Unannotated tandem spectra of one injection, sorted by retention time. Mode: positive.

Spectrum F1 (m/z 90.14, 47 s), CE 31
dominant (above 20% of base peak): 72.11. intermediate (5-20%): 61.55; 73.15.

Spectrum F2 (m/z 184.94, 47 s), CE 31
dominant (above 20% of base peak): 93.06. intermediate (5-20%): 167.07. minor (below 5%): 75.10.

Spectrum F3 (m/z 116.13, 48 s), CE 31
dominant (above 20% of base peak): 70.10.

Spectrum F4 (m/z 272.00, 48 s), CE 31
dominant (above 20% of base peak): 254.90. intermediate (5-20%): 93.17.

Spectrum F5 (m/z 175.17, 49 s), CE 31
dominant (above 20% of base peak): 112.08; 129.05; 157.12. minor (below 5%): 158.22.

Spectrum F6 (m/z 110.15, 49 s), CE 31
dominant (above 20% of base peak): 93.05.

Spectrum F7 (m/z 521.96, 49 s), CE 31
dominant (above 20% of base peak): 324.90; 486.67. intermediate (5-20%): 342.75; 485.89; 504.78.

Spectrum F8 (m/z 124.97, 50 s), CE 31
dominant (above 20% of base peak): 97.16; 106.19; 107.11. intermediate (5-20%): 67.04; 68.01; 69.22; 81.10; 82.03; 96.18; 98.12; 107.96; 109.09; 125.18. minor (below 5%): 80.20; 83.14.

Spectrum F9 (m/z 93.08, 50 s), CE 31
dominant (above 20% of base peak): 75.21. intermediate (5-20%): 57.14.

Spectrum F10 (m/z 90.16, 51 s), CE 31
dominant (above 20% of base peak): 62.00; 72.14. intermediate (5-20%): 61.24.

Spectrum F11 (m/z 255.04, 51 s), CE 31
dominant (above 20% of base peak): 123.15.

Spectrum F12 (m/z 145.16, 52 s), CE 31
dominant (above 20% of base peak): 85.12; 127.05. intermediate (5-20%): 86.16; 99.06. minor (below 5%): 103.20.

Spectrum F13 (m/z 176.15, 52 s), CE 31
dominant (above 20% of base peak): 130.13. intermediate (5-20%): 71.14; 112.06; 117.04; 131.19; 134.17; 159.08. minor (below 5%): 129.02.

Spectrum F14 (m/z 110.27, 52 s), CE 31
dominant (above 20% of base peak): 93.05. intermediate (5-20%): 82.09. minor (below 5%): 68.18.

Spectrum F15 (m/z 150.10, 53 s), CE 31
dominant (above 20% of base peak): 103.27; 121.13; 123.14; 131.10; 132.04; 133.15; 150.08. intermediate (5-20%): 86.92; 90.11; 95.24; 104.07; 119.16; 122.13; 129.05; 134.21. minor (below 5%): 57.18; 99.07; 102.54.

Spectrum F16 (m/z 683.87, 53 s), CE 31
dominant (above 20% of base peak): 324.93; 341.03; 358.71; 429.12; 444.56; 486.89; 538.18; 592.99; 648.69; 666.48; 667.12. intermediate (5-20%): 281.39; 450.11; 476.45; 486.23; 519.94; 586.29; 623.77; 639.03. minor (below 5%): 250.93.

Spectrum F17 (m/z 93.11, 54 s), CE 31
dominant (above 20% of base peak): 75.22. intermediate (5-20%): 57.11.

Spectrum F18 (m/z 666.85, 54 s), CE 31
dominant (above 20% of base peak): 373.49; 486.27; 552.44; 616.48; 629.73; 648.58. intermediate (5-20%): 267.61; 298.08; 309.94; 315.93; 459.42; 462.00; 550.72; 560.07; 576.45; 631.20; 636.67; 647.61; 649.45.

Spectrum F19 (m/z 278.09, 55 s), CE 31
dominant (above 20% of base peak): 260.18.

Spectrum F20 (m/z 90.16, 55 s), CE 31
dominant (above 20% of base peak): 61.36; 62.09; 72.03. intermediate (5-20%): 73.13.

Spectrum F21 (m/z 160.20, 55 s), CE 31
dominant (above 20% of base peak): 60.13; 101.09. intermediate (5-20%): 83.12.

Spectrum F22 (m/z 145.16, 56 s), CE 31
dominant (above 20% of base peak): 85.12; 127.04. intermediate (5-20%): 86.10; 99.11; 103.19.

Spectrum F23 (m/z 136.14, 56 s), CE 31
dominant (above 20% of base peak): 89.18; 107.09; 117.99; 136.05. intermediate (5-20%): 93.13; 95.13; 108.12; 109.31; 113.68; 117.06; 119.17. minor (below 5%): 57.22; 79.18; 81.26; 84.05; 90.14; 94.31; 100.06.

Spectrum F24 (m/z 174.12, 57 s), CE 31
dominant (above 20% of base peak): 114.09. intermediate (5-20%): 70.12; 155.89. minor (below 5%): 112.08; 155.19.

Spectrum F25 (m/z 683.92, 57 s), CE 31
dominant (above 20% of base peak): 325.02; 485.86; 486.71; 648.66. intermediate (5-20%): 324.41; 428.94; 450.67; 504.53; 647.96; 666.70.

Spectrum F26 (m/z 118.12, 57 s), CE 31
dominant (above 20% of base peak): 72.11.

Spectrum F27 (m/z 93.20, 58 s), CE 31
dominant (above 20% of base peak): 75.10. intermediate (5-20%): 57.22.

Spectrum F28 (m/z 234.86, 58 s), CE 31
dominant (above 20% of base peak): 118.06. intermediate (5-20%): 216.90.

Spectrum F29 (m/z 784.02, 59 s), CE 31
dominant (above 20% of base peak): 324.90; 486.71. intermediate (5-20%): 288.89; 485.98; 504.58; 648.69. minor (below 5%): 271.10.

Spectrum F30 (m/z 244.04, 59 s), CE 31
dominant (above 20% of base peak): 112.22.

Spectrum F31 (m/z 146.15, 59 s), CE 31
dominant (above 20% of base peak): 86.14; 87.08; 104.09; 128.12; 129.05. intermediate (5-20%): 60.13; 85.13; 127.23.

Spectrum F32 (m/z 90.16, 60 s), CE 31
dominant (above 20% of base peak): 61.76; 71.23; 72.11. intermediate (5-20%): 62.37.

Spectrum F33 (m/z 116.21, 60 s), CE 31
dominant (above 20% of base peak): 70.17.

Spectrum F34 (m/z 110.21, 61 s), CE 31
dominant (above 20% of base peak): 67.14; 68.06; 82.11; 83.14; 84.22; 93.08; 94.08; 110.13. intermediate (5-20%): 53.85; 55.14; 69.27; 81.17; 92.10; 101.14; 102.12.

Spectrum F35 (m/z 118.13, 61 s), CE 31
dominant (above 20% of base peak): 72.10.

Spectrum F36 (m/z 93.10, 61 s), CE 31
dominant (above 20% of base peak): 75.09. intermediate (5-20%): 57.10.

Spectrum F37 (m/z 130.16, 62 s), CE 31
dominant (above 20% of base peak): 84.11; 112.11.

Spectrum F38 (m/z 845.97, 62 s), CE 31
dominant (above 20% of base peak): 648.56; 666.68; 810.63; 828.76. intermediate (5-20%): 672.55; 709.08. minor (below 5%): 474.69.

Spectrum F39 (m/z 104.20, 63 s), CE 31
dominant (above 20% of base peak): 62.12; 86.09. intermediate (5-20%): 87.07.

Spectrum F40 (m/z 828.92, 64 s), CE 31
dominant (above 20% of base peak): 325.04; 486.53; 648.47; 810.74. intermediate (5-20%): 289.17; 324.27; 485.51; 649.07; 666.77; 809.76.

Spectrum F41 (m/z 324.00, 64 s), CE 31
dominant (above 20% of base peak): 112.08.

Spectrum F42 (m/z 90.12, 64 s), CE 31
dominant (above 20% of base peak): 61.31; 62.03; 72.09. intermediate (5-20%): 73.14.

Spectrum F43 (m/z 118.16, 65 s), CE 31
dominant (above 20% of base peak): 72.11.

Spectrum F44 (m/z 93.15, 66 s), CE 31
dominant (above 20% of base peak): 75.06. intermediate (5-20%): 57.08.

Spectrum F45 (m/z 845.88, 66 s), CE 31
dominant (above 20% of base peak): 486.27; 648.40; 669.76; 676.17; 686.81; 714.14; 756.02; 810.91; 817.91. intermediate (5-20%): 606.49; 828.93.

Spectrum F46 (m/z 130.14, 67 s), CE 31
dominant (above 20% of base peak): 84.10.

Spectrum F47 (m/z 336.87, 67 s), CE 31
dominant (above 20% of base peak): 169.18.

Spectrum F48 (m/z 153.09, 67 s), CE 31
dominant (above 20% of base peak): 107.06; 136.05.

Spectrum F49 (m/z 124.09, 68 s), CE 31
dominant (above 20% of base peak): 124.08. minor (below 5%): 57.19; 79.20; 80.53; 81.41; 86.16; 95.11; 96.32; 97.12; 104.09; 105.85.

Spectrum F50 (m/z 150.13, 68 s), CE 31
dominant (above 20% of base peak): 104.10; 133.04.

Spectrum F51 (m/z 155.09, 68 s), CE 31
dominant (above 20% of base peak): 108.10; 109.10; 137.08; 138.08. intermediate (5-20%): 107.08; 136.19.

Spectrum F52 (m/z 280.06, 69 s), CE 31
dominant (above 20% of base peak): 262.12.

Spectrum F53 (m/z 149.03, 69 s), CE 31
dominant (above 20% of base peak): 104.08; 133.04.

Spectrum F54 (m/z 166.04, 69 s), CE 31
dominant (above 20% of base peak): 148.93.

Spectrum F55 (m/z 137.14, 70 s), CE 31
dominant (above 20% of base peak): 119.05; 137.18. intermediate (5-20%): 65.23; 81.19; 110.10. minor (below 5%): 73.29; 82.16; 85.06; 95.02; 108.07; 109.32.

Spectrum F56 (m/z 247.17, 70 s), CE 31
dominant (above 20% of base peak): 114.07; 115.10; 148.09; 175.12; 187.10; 188.09; 213.11; 229.18. intermediate (5-20%): 113.09; 147.21; 158.13; 169.24; 176.22; 183.16; 184.17; 200.95; 211.14; 212.08; 228.24; 230.11. minor (below 5%): 74.18; 189.20.

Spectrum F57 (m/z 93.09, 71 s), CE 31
dominant (above 20% of base peak): 75.07. intermediate (5-20%): 57.19.

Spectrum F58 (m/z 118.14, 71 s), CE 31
dominant (above 20% of base peak): 72.25.

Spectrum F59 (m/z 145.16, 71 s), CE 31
dominant (above 20% of base peak): 85.13; 127.08. intermediate (5-20%): 86.11. minor (below 5%): 103.15.

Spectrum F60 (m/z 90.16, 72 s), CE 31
dominant (above 20% of base peak): 61.53; 62.19; 72.12. intermediate (5-20%): 73.18; 90.17.

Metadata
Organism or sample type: Rattus norvegicus
Instrument: Thermo Q Exactive Orbitrap
Run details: method: positive mode, reversed phase C18-PFP; material: brain tissue; chromatography: Reversed phase; ACE Excel 2 C18-PFP (100 x 2.1mm, 2um)
Project: Cocaine administration and withdrawal
